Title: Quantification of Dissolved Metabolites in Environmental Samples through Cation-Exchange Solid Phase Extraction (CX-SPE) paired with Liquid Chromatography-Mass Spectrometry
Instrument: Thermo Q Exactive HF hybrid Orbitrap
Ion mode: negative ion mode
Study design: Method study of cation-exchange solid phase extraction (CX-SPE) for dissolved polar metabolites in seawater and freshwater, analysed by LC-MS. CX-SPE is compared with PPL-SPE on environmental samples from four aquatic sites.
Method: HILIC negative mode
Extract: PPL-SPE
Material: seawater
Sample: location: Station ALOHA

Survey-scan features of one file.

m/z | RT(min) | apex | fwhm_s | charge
124.039 | 18.37 | 3.9e4 | 30 | -
212.134 | 18.38 | 4.5e4 | 10 | -
214.081 | 18.40 | 1.9e5 | 87 | -
61.010 | 18.40 | 3.7e4 | 28 | -
183.067 | 18.41 | 1.3e5 | 38 | -
224.094 | 18.41 | 5.6e4 | 18 | -
93.020 | 18.41 | 4.9e4 | 20 | -
149.083 | 18.43 | 4.5e4 | 19 | -
228.070 | 18.43 | 4.4e4 | 113 | -
171.102 | 18.43 | 4.3e4 | 45 | -
174.042 | 18.45 | 3.7e4 | 31 | -
61.017 | 18.46 | 1.7e5 | 8 | -
135.056 | 18.46 | 1.4e5 | 67 | -
158.047 | 18.46 | 1.1e5 | 97 | -
64.006 | 18.46 | 4.2e4 | 35 | -
192.089 | 18.46 | 3.9e4 | 76 | -
114.935 | 18.48 | 9.4e4 | 17 | -
158.072 | 18.48 | 8.3e4 | 35 | -
157.011 | 18.48 | 6.2e4 | 62 | -
211.279 | 18.48 | 4.3e4 | 21 | -
61.996 | 18.50 | 2.8e5 | 37 | -
293.177 | 18.51 | 6.8e4 | 278 | -
282.112 | 18.53 | 3.7e4 | 23 | -
256.085 | 18.53 | 3.7e4 | 34 | -
116.024 | 18.55 | 2.7e5 | 6 | -
125.035 | 18.55 | 2.6e5 | 88 | -
200.094 | 18.55 | 1.2e5 | 73 | -
225.089 | 18.55 | 1.2e5 | 43 | -
162.078 | 18.55 | 1.0e5 | 11 | -
146.055 | 18.55 | 9.6e4 | 40 | -
137.046 | 18.55 | 9.5e4 | 26 | -
241.085 | 18.55 | 7.9e4 | 30 | -
211.074 | 18.55 | 7.5e4 | 4 | -
181.052 | 18.55 | 4.1e4 | 14 | -
139.014 | 18.55 | 4.0e4 | 24 | -
215.069 | 18.55 | 3.9e4 | 203 | -
201.089 | 18.55 | 3.7e4 | 26 | -
259.095 | 18.55 | 3.7e4 | 7 | -
231.100 | 18.55 | 3.6e4 | 26 | -
239.140 | 18.56 | 4.1e4 | 59 | -
252.101 | 18.56 | 3.9e4 | 82 | -
149.071 | 18.59 | 4.1e4 | 30 | -
170.072 | 18.59 | 3.7e4 | 35 | -
139.006 | 18.63 | 7.1e4 | 208 | -
61.002 | 18.64 | 7.9e4 | 8 | -
61.017 | 18.69 | 1.8e5 | 28 | -
109.003 | 18.71 | 3.6e4 | 22 | -
114.935 | 18.74 | 9.4e4 | 6 | -
192.077 | 18.74 | 4.5e4 | 33 | -
215.057 | 18.74 | 4.2e4 | 12 | -
216.089 | 18.76 | 1.9e5 | 66 | -
108.039 | 18.76 | 1.4e5 | 65 | -
122.071 | 18.76 | 7.6e4 | 24 | -
220.084 | 18.76 | 7.2e4 | 41 | -
267.101 | 18.76 | 5.2e4 | 24 | -
195.088 | 18.76 | 4.7e4 | 28 | -
227.069 | 18.76 | 4.7e4 | 4 | -
269.116 | 18.76 | 4.6e4 | 10 | -
61.009 | 18.76 | 4.4e4 | 26 | -
194.057 | 18.76 | 4.4e4 | 5 | -
119.048 | 18.76 | 3.7e4 | 69 | -
115.003 | 18.82 | 5.2e4 | 28 | -
125.899 | 18.89 | 5.4e4 | 17 | -
154.025 | 18.89 | 4.2e4 | 23 | -
225.004 | 18.89 | 3.9e4 | 10 | -
117.018 | 18.97 | 7.2e4 | 9 | -
61.027 | 18.97 | 6.6e4 | 30 | -
227.420 | 18.97 | 4.7e4 | 50 | -
212.019 | 18.97 | 4.5e4 | 14 | -
69.016 | 18.97 | 4.1e4 | 19 | -
195.067 | 18.97 | 3.7e4 | 13 | -
61.996 | 18.99 | 2.6e5 | 14 | -
204.913 | 18.99 | 5.8e4 | 57 | -
214.081 | 19.00 | 1.4e5 | 45 | -
204.089 | 19.04 | 1.0e5 | 41 | -
174.042 | 19.04 | 5.2e4 | 10 | -
201.089 | 19.04 | 4.9e4 | 32 | -
124.059 | 19.04 | 3.9e4 | 91 | -
188.083 | 19.04 | 3.9e4 | 67 | -
96.032 | 19.04 | 3.8e4 | 38 | -
215.057 | 19.04 | 3.7e4 | 83 | -
61.004 | 19.10 | 3.7e4 | 20 | -
125.899 | 19.12 | 5.5e4 | 10 | -
312.012 | 19.12 | 3.9e4 | 114 | -
214.081 | 19.18 | 1.6e5 | 15 | -
212.017 | 19.18 | 4.6e4 | 31 | -
346.872 | 19.20 | 4.0e4 | 99 | -
94.040 | 19.22 | 6.4e4 | 38 | -
61.017 | 19.25 | 1.5e5 | 17 | -
61.027 | 19.25 | 4.4e4 | 6 | -
194.940 | 19.25 | 3.9e4 | 15 | -
114.935 | 19.27 | 8.2e4 | 11 | -
158.016 | 19.27 | 4.1e4 | 69 | -
212.875 | 19.28 | 4.5e4 | 17 | -
229.084 | 19.30 | 7.4e4 | 25 | -
119.043 | 19.32 | 4.6e4 | 25 | -
229.073 | 19.32 | 3.7e4 | 28 | -
225.004 | 19.37 | 4.1e4 | 13 | -
82.048 | 19.37 | 3.8e4 | 7 | -
111.055 | 19.40 | 2.8e5 | 205 | -
294.904 | 19.41 | 1.9e5 | 242 | -
114.935 | 19.41 | 1.0e5 | 14 | -
350.870 | 19.41 | 3.8e4 | 61 | -
234.100 | 19.45 | 5.6e4 | 33 | -
131.061 | 19.45 | 4.7e4 | 30 | -
212.019 | 19.46 | 4.8e4 | 29 | -
339.201 | 19.46 | 4.2e4 | 87 | -
129.055 | 19.48 | 5.2e4 | 30 | -
66.017 | 19.50 | 4.5e4 | 89 | -
135.944 | 19.51 | 2.8e5 | 6 | -
117.020 | 19.56 | 1.2e5 | 34 | -
310.878 | 19.56 | 8.3e4 | 6 | -
61.027 | 19.56 | 8.2e4 | 44 | -
215.094 | 19.56 | 7.0e4 | 33 | -
160.070 | 19.56 | 5.7e4 | 33 | -
217.084 | 19.56 | 5.6e4 | 16 | -
190.081 | 19.56 | 5.5e4 | 28 | -
93.028 | 19.56 | 5.4e4 | 45 | -
158.055 | 19.56 | 5.1e4 | 17 | -
227.417 | 19.56 | 4.8e4 | 37 | -
181.052 | 19.56 | 4.2e4 | 85 | -
61.005 | 19.56 | 4.2e4 | 20 | -
272.019 | 19.56 | 4.0e4 | 15 | -
110.071 | 19.56 | 3.8e4 | 44 | -
221.068 | 19.56 | 3.7e4 | 23 | -
167.046 | 19.56 | 3.7e4 | 43 | -
61.017 | 19.58 | 2.1e5 | 4 | -
94.004 | 19.58 | 1.8e5 | 4 | -
87.044 | 19.61 | 1.3e5 | 240 | -
176.065 | 19.63 | 4.4e4 | 97 | -
114.935 | 19.64 | 8.2e4 | 8 | -
109.003 | 19.66 | 3.8e4 | 47 | -
227.069 | 19.71 | 3.7e4 | 25 | -
114.935 | 19.83 | 8.7e4 | 10 | -
61.010 | 19.83 | 4.3e4 | 26 | -
149.071 | 19.83 | 3.7e4 | 35 | -
243.100 | 19.84 | 8.2e4 | 17 | -
128.046 | 19.84 | 3.9e4 | 22 | -
189.041 | 19.86 | 4.7e4 | 12 | -
212.130 | 19.89 | 4.2e4 | 7 | -
85.003 | 19.91 | 3.7e4 | 7 | -
211.912 | 19.93 | 3.8e4 | 20 | -
212.875 | 19.96 | 3.7e4 | 36 | -
214.081 | 19.97 | 1.6e5 | 17 | -
114.935 | 19.97 | 7.1e4 | 5 | -
61.017 | 19.99 | 1.4e5 | 7 | -
239.140 | 19.99 | 3.7e4 | 45 | -
125.899 | 20.02 | 6.2e4 | 55 | -
61.996 | 20.04 | 2.4e5 | 10 | -
416.842 | 20.04 | 3.9e4 | 21 | -
114.935 | 20.07 | 7.3e4 | 5 | -
221.068 | 20.11 | 4.1e4 | 13 | -
125.899 | 20.12 | 5.6e4 | 56 | -
61.010 | 20.12 | 4.3e4 | 26 | -
61.010 | 20.14 | 4.1e4 | 9 | -
149.054 | 20.16 | 8.5e4 | 11 | -
190.062 | 20.16 | 7.9e4 | 10 | -
94.040 | 20.16 | 7.3e4 | 12 | -
126.019 | 20.16 | 7.1e4 | 9 | -
255.100 | 20.16 | 6.9e4 | 12 | -
122.054 | 20.16 | 5.3e4 | 7 | -
160.070 | 20.16 | 5.1e4 | 53 | -
201.089 | 20.16 | 5.1e4 | 14 | -
142.061 | 20.16 | 5.1e4 | 8 | -
149.083 | 20.16 | 4.5e4 | 36 | -
69.016 | 20.16 | 4.3e4 | 23 | -
174.042 | 20.16 | 4.1e4 | 43 | -
149.071 | 20.16 | 3.9e4 | 87 | -
107.060 | 20.16 | 3.9e4 | 16 | -
119.048 | 20.16 | 3.9e4 | 41 | -
93.020 | 20.16 | 3.8e4 | 36 | -
251.105 | 20.16 | 3.8e4 | 28 | -
184.063 | 20.17 | 1.5e5 | 90 | -
61.017 | 20.17 | 1.5e5 | 6 | -
138.030 | 20.17 | 1.5e5 | 41 | -
210.079 | 20.17 | 1.4e5 | 23 | -
117.020 | 20.17 | 1.1e5 | 4 | -
232.084 | 20.17 | 9.9e4 | 5 | -
226.074 | 20.17 | 8.4e4 | 5 | -
141.066 | 20.17 | 7.3e4 | 7 | -
192.078 | 20.17 | 6.4e4 | 6 | -
227.105 | 20.17 | 4.8e4 | 9 | -
269.116 | 20.17 | 4.2e4 | 74 | -
259.096 | 20.17 | 3.9e4 | 10 | -
129.045 | 20.17 | 3.8e4 | 20 | -
192.089 | 20.17 | 3.8e4 | 20 | -
188.939 | 20.22 | 2.1e5 | 381 | -
166.957 | 20.22 | 1.5e5 | 388 | -
145.040 | 20.24 | 3.6e4 | 13 | -
61.996 | 20.26 | 2.5e5 | 11 | -
110.071 | 20.27 | 3.7e4 | 84 | -
140.965 | 20.30 | 7.8e4 | 290 | -
61.001 | 20.34 | 2.0e5 | 5 | -
212.131 | 20.37 | 4.8e4 | 18 | -
116.928 | 20.44 | 1.7e5 | 72 | -
177.078 | 20.45 | 2.9e5 | 89 | 1
137.035 | 20.45 | 2.8e5 | 46 | -
201.078 | 20.45 | 1.9e5 | 68 | -
96.056 | 20.45 | 1.8e5 | 201 | -
76.987 | 20.45 | 1.7e5 | 13 | -
94.004 | 20.45 | 1.6e5 | 13 | -
133.059 | 20.45 | 1.4e5 | 71 | -
205.073 | 20.45 | 1.3e5 | 69 | -
151.062 | 20.45 | 1.2e5 | 88 | -
154.062 | 20.45 | 1.2e5 | 68 | -
174.078 | 20.45 | 1.1e5 | 49 | -
196.063 | 20.45 | 1.1e5 | 68 | -
203.094 | 20.45 | 1.0e5 | 70 | -
177.041 | 20.45 | 9.7e4 | 50 | -
94.040 | 20.45 | 9.6e4 | 8 | -
162.078 | 20.45 | 8.9e4 | 13 | -
155.036 | 20.45 | 7.9e4 | 13 | -
164.057 | 20.45 | 5.9e4 | 19 | -
135.038 | 20.45 | 5.8e4 | 73 | -
217.084 | 20.45 | 5.7e4 | 7 | -
139.062 | 20.45 | 5.1e4 | 68 | -
231.089 | 20.45 | 4.6e4 | 85 | -
192.089 | 20.45 | 4.5e4 | 11 | -
197.083 | 20.45 | 4.4e4 | 19 | -
187.073 | 20.45 | 4.1e4 | 40 | -
69.016 | 20.45 | 4.0e4 | 34 | -
202.073 | 20.47 | 2.7e5 | 90 | -
173.083 | 20.47 | 1.8e5 | 67 | -
135.030 | 20.47 | 1.5e5 | 19 | -
203.057 | 20.47 | 8.3e4 | 7 | -
207.089 | 20.47 | 8.1e4 | 6 | -
230.105 | 20.47 | 8.1e4 | 14 | -
241.085 | 20.47 | 8.1e4 | 14 | -
164.065 | 20.47 | 7.1e4 | 50 | -
199.074 | 20.47 | 6.3e4 | 13 | -
181.073 | 20.47 | 6.1e4 | 56 | -
123.067 | 20.47 | 4.5e4 | 67 | -
64.006 | 20.47 | 3.9e4 | 50 | -
145.040 | 20.47 | 3.9e4 | 13 | -
61.017 | 20.49 | 9.2e4 | 10 | -
103.029 | 20.49 | 3.8e4 | 26 | -
256.085 | 20.49 | 3.8e4 | 30 | -
212.018 | 20.50 | 5.4e4 | 57 | -
113.023 | 20.52 | 3.9e4 | 15 | -
61.996 | 20.54 | 2.3e5 | 7 | -
303.903 | 20.54 | 3.8e4 | 26 | -
211.912 | 20.54 | 3.7e4 | 13 | -
61.017 | 20.55 | 2.3e5 | 11 | -
120.971 | 20.55 | 8.2e4 | 143 | -
312.012 | 20.55 | 4.8e4 | 52 | -
141.020 | 20.55 | 3.8e4 | 11 | -
117.045 | 20.57 | 8.6e4 | 14 | -
228.070 | 20.57 | 5.3e4 | 25 | -
212.133 | 20.57 | 4.8e4 | 61 | -
251.106 | 20.57 | 3.7e4 | 35 | -
119.048 | 20.57 | 3.7e4 | 52 | -
140.046 | 20.58 | 2.2e5 | 85 | -
110.043 | 20.58 | 1.8e5 | 93 | -
134.071 | 20.58 | 1.6e5 | 57 | -
137.046 | 20.58 | 1.5e5 | 5 | -
214.081 | 20.58 | 1.5e5 | 137 | -
151.051 | 20.58 | 1.3e5 | 69 | -
191.094 | 20.58 | 1.2e5 | 14 | -
117.020 | 20.58 | 1.1e5 | 6 | -
135.067 | 20.58 | 1.1e5 | 83 | -
240.089 | 20.58 | 5.8e4 | 36 | -
182.047 | 20.58 | 5.7e4 | 55 | -
176.065 | 20.58 | 4.8e4 | 57 | -
207.052 | 20.58 | 4.4e4 | 24 | -
93.019 | 20.58 | 3.8e4 | 16 | -
123.019 | 20.60 | 1.7e5 | 68 | -
61.036 | 20.60 | 5.5e4 | 88 | -
180.958 | 20.62 | 1.1e5 | 178 | -
227.416 | 20.63 | 3.9e4 | 70 | -
440.861 | 20.65 | 5.8e4 | 22 | -
173.035 | 20.68 | 3.6e4 | 14 | -
244.084 | 20.72 | 7.1e4 | 50 | -
76.990 | 20.72 | 6.3e4 | 74 | -
133.040 | 20.76 | 2.6e5 | 104 | 1
198.078 | 20.76 | 2.2e5 | 67 | -
135.056 | 20.76 | 1.8e5 | 88 | -
176.046 | 20.76 | 1.3e5 | 53 | -
185.083 | 20.76 | 1.2e5 | 90 | -
125.071 | 20.76 | 6.0e4 | 88 | -
164.082 | 20.78 | 1.1e5 | 56 | -
143.035 | 20.78 | 8.3e4 | 54 | -
109.941 | 20.78 | 6.0e4 | 132 | -
170.047 | 20.78 | 5.8e4 | 37 | -
143.071 | 20.78 | 5.3e4 | 21 | -
258.100 | 20.78 | 4.2e4 | 87 | -
222.915 | 20.78 | 4.2e4 | 89 | -
163.070 | 20.78 | 4.0e4 | 26 | -
161.083 | 20.80 | 1.2e5 | 87 | -
116.959 | 20.80 | 5.2e4 | 96 | -
61.003 | 20.81 | 8.6e4 | 6 | -
176.057 | 20.83 | 9.3e4 | 68 | -
212.017 | 20.83 | 3.7e4 | 6 | -
119.061 | 20.85 | 1.4e5 | 75 | -
218.105 | 20.85 | 6.7e4 | 23 | -
61.027 | 20.85 | 5.5e4 | 32 | -
259.095 | 20.85 | 4.2e4 | 59 | -
271.096 | 20.85 | 3.9e4 | 44 | -
108.027 | 20.85 | 3.9e4 | 21 | -
196.073 | 20.85 | 3.8e4 | 18 | -
152.046 | 20.86 | 2.4e5 | 72 | -
102.019 | 20.86 | 4.1e4 | 35 | -
118.008 | 20.88 | 7.6e4 | 200 | -
151.070 | 20.88 | 4.9e4 | 72 | -
223.074 | 20.88 | 4.3e4 | 46 | -
96.032 | 20.88 | 4.3e4 | 44 | -
231.100 | 20.88 | 4.0e4 | 52 | -
96.987 | 20.88 | 3.8e4 | 81 | -
99.055 | 20.90 | 1.0e5 | 250 | -
92.032 | 20.90 | 9.4e4 | 67 | -
134.054 | 20.90 | 4.4e4 | 68 | -
181.052 | 20.90 | 3.9e4 | 59 | -
339.201 | 20.90 | 3.9e4 | 35 | -
227.069 | 20.90 | 3.9e4 | 42 | -
217.084 | 20.91 | 3.8e4 | 37 | -
61.996 | 20.95 | 2.4e5 | 7 | -
61.017 | 20.95 | 2.3e5 | 7 | -
436.835 | 20.95 | 4.9e4 | 48 | -
158.047 | 20.96 | 1.3e5 | 40 | -
219.089 | 20.96 | 7.6e4 | 28 | -
79.956 | 20.96 | 4.7e4 | 56 | -
250.948 | 20.96 | 4.7e4 | 102 | -
107.060 | 20.96 | 3.9e4 | 39 | -
114.935 | 20.98 | 8.3e4 | 27 | -
334.897 | 21.04 | 1.6e5 | 199 | -
172.970 | 21.04 | 1.0e5 | 253 | -
152.082 | 21.04 | 4.6e4 | 35 | -
144.975 | 21.06 | 1.0e5 | 381 | -
230.068 | 21.08 | 5.2e4 | 8 | -
145.040 | 21.08 | 4.3e4 | 51 | -
282.112 | 21.08 | 3.7e4 | 19 | -
176.082 | 21.09 | 9.1e4 | 71 | -
93.045 | 21.09 | 7.6e4 | 19 | -
93.019 | 21.09 | 4.1e4 | 19 | -
108.056 | 21.11 | 1.8e5 | 88 | -
96.969 | 21.11 | 9.9e4 | 360 | -
84.044 | 21.11 | 6.2e4 | 51 | -
61.027 | 21.11 | 5.8e4 | 15 | -
96.044 | 21.11 | 5.5e4 | 26 | -
153.066 | 21.11 | 5.4e4 | 17 | -
206.068 | 21.11 | 5.0e4 | 59 | -
108.032 | 21.11 | 4.9e4 | 29 | -
139.014 | 21.11 | 4.6e4 | 66 | -
212.017 | 21.11 | 4.6e4 | 30 | -
187.098 | 21.11 | 3.7e4 | 28 | -
221.068 | 21.13 | 4.6e4 | 61 | -
114.935 | 21.14 | 8.0e4 | 30 | -
244.906 | 21.14 | 6.7e4 | 179 | -
102.055 | 21.14 | 5.9e4 | 84 | -
187.081 | 21.14 | 3.8e4 | 36 | -
92.049 | 21.16 | 1.8e5 | 670 | -
180.077 | 21.16 | 9.7e4 | 69 | -
123.038 | 21.16 | 6.0e4 | 61 | -
82.048 | 21.16 | 4.1e4 | 91 | -
168.077 | 21.17 | 8.3e4 | 54 | -
226.073 | 21.17 | 8.3e4 | 61 | -
119.035 | 21.17 | 6.8e4 | 66 | -
312.902 | 21.17 | 5.2e4 | 14 | -
227.105 | 21.17 | 4.2e4 | 51 | -
124.059 | 21.17 | 4.1e4 | 48 | -
149.083 | 21.17 | 3.8e4 | 50 | -
283.907 | 21.17 | 3.8e4 | 12 | -
125.054 | 21.17 | 3.8e4 | 7 | -
220.084 | 21.19 | 6.8e4 | 27 | -
78.958 | 21.19 | 4.1e4 | 76 | -
192.089 | 21.19 | 3.8e4 | 27 | -
268.925 | 21.21 | 9.0e4 | 175 | -
154.959 | 21.21 | 8.2e4 | 227 | -
108.044 | 21.21 | 6.2e4 | 24 | -
212.133 | 21.21 | 4.7e4 | 27 | -
93.020 | 21.21 | 4.5e4 | 7 | -
126.066 | 21.21 | 4.3e4 | 61 | -
96.032 | 21.21 | 3.7e4 | 20 | -
61.115 | 21.22 | 1.5e5 | 18 | -
178.073 | 21.22 | 5.8e4 | 35 | -
129.055 | 21.22 | 5.3e4 | 117 | -
370.864 | 21.22 | 4.7e4 | 41 | -
350.870 | 21.22 | 4.3e4 | 54 | -
210.932 | 21.22 | 3.9e4 | 63 | -
400.869 | 21.24 | 1.2e5 | 113 | -
61.017 | 21.26 | 8.9e4 | 12 | -
132.867 | 21.26 | 7.4e4 | 228 | -
75.993 | 21.26 | 5.3e4 | 196 | -
115.039 | 21.27 | 9.3e4 | 202 | -
129.091 | 21.27 | 6.8e4 | 112 | -
157.011 | 21.29 | 5.2e4 | 21 | -
142.061 | 21.29 | 3.7e4 | 26 | -
161.046 | 21.30 | 2.9e5 | 89 | -
173.046 | 21.30 | 2.7e5 | 80 | 1
164.046 | 21.30 | 2.6e5 | 85 | -
172.062 | 21.30 | 2.5e5 | 87 | -
190.073 | 21.30 | 2.5e5 | 104 | -
90.970 | 21.30 | 2.5e5 | 272 | -
178.062 | 21.30 | 1.8e5 | 71 | -
191.057 | 21.30 | 1.8e5 | 54 | -
174.067 | 21.30 | 1.7e5 | 74 | -
179.057 | 21.30 | 1.6e5 | 68 | -
228.089 | 21.30 | 1.5e5 | 93 | -
199.062 | 21.30 | 1.5e5 | 5 | -
158.035 | 21.30 | 1.5e5 | 25 | -
142.040 | 21.30 | 1.3e5 | 26 | -
